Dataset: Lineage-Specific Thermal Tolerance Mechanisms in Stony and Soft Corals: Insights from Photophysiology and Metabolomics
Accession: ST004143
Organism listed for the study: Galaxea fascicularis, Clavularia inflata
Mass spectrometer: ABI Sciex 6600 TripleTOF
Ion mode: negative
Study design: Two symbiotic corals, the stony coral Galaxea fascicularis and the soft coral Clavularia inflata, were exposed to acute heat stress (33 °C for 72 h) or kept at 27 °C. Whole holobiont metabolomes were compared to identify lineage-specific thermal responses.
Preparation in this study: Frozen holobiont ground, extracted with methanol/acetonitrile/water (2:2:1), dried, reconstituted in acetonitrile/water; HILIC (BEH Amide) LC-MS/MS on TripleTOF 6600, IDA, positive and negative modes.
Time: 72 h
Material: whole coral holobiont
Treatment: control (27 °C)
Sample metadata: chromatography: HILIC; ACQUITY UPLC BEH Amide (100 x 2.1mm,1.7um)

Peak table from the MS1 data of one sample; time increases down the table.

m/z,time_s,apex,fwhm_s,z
138.020,242,1.6e6,3,-
178.978,242,1.6e6,3,-
252.052,242,1.6e6,5,-
124.999,242,1.6e6,32,-
260.078,242,1.6e6,5,-
124.004,242,1.4e6,4,-
230.094,242,1.4e6,3,-
199.062,242,1.4e6,3,-
108.009,242,1.4e6,4,-
234.039,242,1.3e6,6,-
170.011,242,1.3e6,3,-
165.031,242,1.3e6,4,-
234.077,242,1.3e6,3,-
96.960,242,1.3e6,3,-
227.056,242,1.2e6,5,-
92.014,242,1.2e6,5,-
222.078,242,1.2e6,3,-
161.010,242,1.2e6,3,-
219.041,242,1.2e6,3,-
210.041,242,1.2e6,3,-
184.025,242,1.1e6,3,-
136.999,242,1.1e6,4,-
161.995,242,1.1e6,66,-
216.982,242,1.1e6,58,-
208.000,242,1.1e6,21,-
283.264,242,9.9e5,3,-
265.083,242,9.9e5,5,-
213.041,242,9.8e5,3,-
198.078,242,9.4e5,11,-
179.046,242,9.4e5,5,-
194.956,242,9.4e5,2,-
189.006,242,9.3e5,5,-
160.033,242,9.3e5,3,-
150.992,242,9.2e5,5,-
249.089,242,9.1e5,3,-
188.021,242,8.7e5,7,-
125.024,242,8.6e5,3,-
228.052,242,7.7e5,5,-
247.073,242,7.5e5,5,-
220.062,242,7.3e5,4,-
208.063,242,7.3e5,85,-
251.052,242,6.4e5,7,-
228.147,244,8.1e5,3,-
386.086,245,1.5e6,3,-
413.105,245,7.4e5,3,-
116.025,246,5.5e6,9,-
116.929,246,2.9e6,3,-
236.068,246,2.4e6,5,1
82.041,248,5.4e6,34,-
183.016,248,1.2e6,5,-
116.929,249,3.4e6,9,-
86.001,249,8.2e5,126,-
317.004,249,6.5e5,47,-
85.007,250,1.4e6,7,-
85.008,250,6.9e5,5,-
82.030,251,3.4e6,6,-
90.010,251,3.1e6,3,-
87.020,253,5.1e6,11,-
112.015,253,3.5e6,8,-
79.030,253,6.0e6,16,-
379.004,255,7.7e5,13,-
385.920,255,6.6e5,9,-
167.013,256,1.9e6,5,-
130.889,256,9.0e5,3,-
98.025,257,8.3e6,11,1
99.020,257,1.1e7,7,-
87.020,257,5.1e6,7,-
227.006,257,3.5e6,3,-
140.010,257,1.0e6,3,-
259.013,257,8.0e5,3,-
116.929,258,3.6e6,8,-
256.059,258,1.9e6,4,-
122.976,258,1.2e6,44,-
194.906,259,2.0e6,7,-
328.045,259,7.4e5,4,-
151.015,261,1.8e6,10,-
168.015,261,9.2e5,97,-
243.992,261,7.8e5,24,-
94.030,261,1.5e6,10,-
124.004,262,9.2e5,10,-
87.020,263,5.0e6,9,-
82.030,263,3.6e6,15,-
166.037,263,7.3e5,5,-
106.041,263,8.7e6,99,-
116.025,264,5.4e6,19,-
168.034,264,3.6e6,5,-
164.072,264,1.1e6,13,-
99.020,265,1.1e7,4,-
152.996,265,2.4e6,5,-
116.929,266,5.1e6,3,-
301.027,267,1.0e6,48,-
128.892,269,7.4e5,5,-
79.030,269,5.0e6,3,-
218.104,269,1.2e6,6,-
130.087,271,1.7e6,7,-
184.073,271,1.2e6,5,-
157.062,271,9.5e5,4,-
99.020,271,1.1e7,6,-
175.025,271,2.7e6,4,-
169.062,271,2.1e6,4,-
223.028,271,1.9e6,3,-
191.020,271,1.1e6,17,-
221.033,271,8.6e5,3,-
202.109,271,7.1e5,4,-
119.017,271,6.7e5,5,-
116.035,271,6.4e5,8,-
112.015,272,3.2e6,17,-
89.024,272,1.3e6,26,-
441.018,273,1.0e6,32,1
139.026,274,5.3e6,5,1
116.025,274,5.2e6,21,-
181.048,274,3.8e6,3,-
260.024,274,3.4e6,5,1
501.027,274,1.9e6,27,1
138.042,274,1.8e6,4,-
341.999,274,1.6e6,46,-
517.004,274,1.6e6,26,1
96.020,274,1.6e6,9,-
282.005,275,1.3e6,4,-
201.016,275,9.5e5,15,-
216.992,275,7.3e5,17,-
91.030,275,1.0e7,26,-
89.015,275,3.5e6,18,-
290.034,275,1.8e6,5,-
312.016,275,1.0e6,3,-
79.030,276,5.0e6,6,-
379.004,276,7.3e5,21,-
99.020,277,1.1e7,11,-
374.992,277,5.5e6,25,-
253.060,277,4.0e6,3,-
222.135,277,1.0e6,7,-
175.062,277,8.5e5,4,-
82.030,277,3.6e6,8,-
299.006,277,1.0e6,33,-
203.983,277,8.1e5,24,-
359.015,278,1.3e7,27,1
120.009,278,1.1e7,3,-
343.037,278,1.1e7,20,1
193.816,278,1.1e7,3,-
176.981,278,1.0e7,3,-
164.836,278,1.0e7,3,-
255.822,278,1.0e7,3,-
118.005,278,9.7e6,3,-
257.819,278,9.1e6,3,-
192.959,278,8.9e6,3,-
141.017,278,8.0e6,50,-
156.067,278,6.3e6,3,-
166.015,278,6.1e6,3,-
157.908,278,5.9e6,7,-
284.078,278,5.6e6,3,-
240.088,278,5.5e6,3,-
235.073,278,5.3e6,3,-
90.010,278,5.2e6,65,-
166.051,278,5.1e6,3,-
124.040,278,5.1e6,3,-
167.035,278,5.0e6,3,-
290.115,278,4.7e6,3,-
142.051,278,4.7e6,3,-
178.978,278,4.6e6,3,-
240.028,278,4.3e6,3,-
209.057,278,4.1e6,3,-
186.008,278,4.1e6,26,-
80.917,278,4.0e6,3,-
223.036,278,3.8e6,4,-
256.059,278,3.7e6,5,-
165.067,278,3.7e6,3,-
185.010,278,3.6e6,28,1
528.260,278,3.5e6,3,-
191.046,278,3.5e6,3,-
122.000,278,3.2e6,3,-
78.919,278,3.2e6,3,-
237.088,278,3.1e6,3,-
470.255,278,3.0e6,3,-
121.004,278,3.0e6,3,-
192.030,278,2.9e6,3,-
428.244,278,2.9e6,5,-
194.956,278,2.8e6,3,-
238.036,278,2.8e6,3,-
223.073,278,2.7e6,3,-
213.077,278,2.6e6,3,-
134.895,278,2.5e6,3,-
242.067,278,2.4e6,3,-
183.031,278,2.4e6,3,-
140.035,278,2.4e6,3,-
177.031,278,2.4e6,5,-
177.067,278,2.3e6,3,-
337.104,278,2.3e6,4,-
220.996,278,2.3e6,24,-
194.046,278,2.2e6,3,-
298.093,278,2.2e6,5,-
334.970,278,2.1e6,3,-
326.022,278,2.0e6,25,1
126.056,278,1.9e6,3,-
238.072,278,1.8e6,3,-
198.041,278,1.7e6,3,-
283.029,278,1.7e6,47,-
188.021,278,1.7e6,3,-
252.052,278,1.6e6,5,-
123.020,278,1.6e6,3,-
255.062,278,1.6e6,3,-
